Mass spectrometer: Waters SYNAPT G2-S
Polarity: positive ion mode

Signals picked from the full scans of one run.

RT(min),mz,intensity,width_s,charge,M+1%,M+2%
5.17,271.204,4.0e2,32,-,-,-
5.17,101.941,3.5e2,69,-,-,-
5.17,192.932,2.5e2,33,-,-,-
5.17,177.960,2.4e2,40,-,-,-
5.25,191.941,1.9e3,129,-,-,-
5.25,245.895,1.9e3,45,-,-,-
5.25,208.944,1.7e3,88,-,-,-
5.25,218.928,1.6e3,73,-,-,-
5.25,167.918,1.5e3,96,-,-,-
5.25,151.923,1.5e3,93,-,-,-
5.25,233.080,1.4e3,25,-,-,-
5.25,236.939,1.2e3,76,-,-,-
5.25,192.949,1.1e3,100,-,-,-
5.25,269.909,6.3e2,23,-,-,-
5.25,117.960,5.5e2,81,-,-,-
5.25,279.865,3.7e2,36,-,-,-
5.25,270.906,3.2e2,64,-,-,-
5.25,201.887,2.9e2,56,-,-,-
5.31,130.967,1.3e3,150,-,-,-
5.31,456.072,5.6e2,23,-,-,-
5.31,223.907,5.3e2,69,-,-,-
5.31,389.816,5.0e2,48,-,-,-
5.31,317.149,4.5e2,36,-,-,-
5.31,140.992,2.8e2,15,-,-,-
5.31,361.821,2.3e2,28,-,-,-
5.37,203.107,2.7e3,15,-,-,-
5.37,239.059,2.2e3,32,-,-,-
5.37,267.055,1.7e3,15,-,-,-
5.37,153.023,1.4e3,20,-,-,-
5.37,210.034,1.1e3,23,-,-,-
5.37,191.071,5.4e2,40,-,-,-
5.37,325.056,3.5e2,36,-,-,-
5.45,269.138,1.5e3,40,-,-,-
5.45,209.940,1.1e3,60,-,-,-
5.45,440.075,1.0e3,32,-,-,-
5.45,181.933,1.0e3,76,-,-,-
5.45,114.972,7.8e2,110,-,-,-
5.45,209.928,6.5e2,148,-,-,-
5.45,196.913,5.2e2,60,-,-,-
5.50,159.077,1.9e3,16,-,-,-
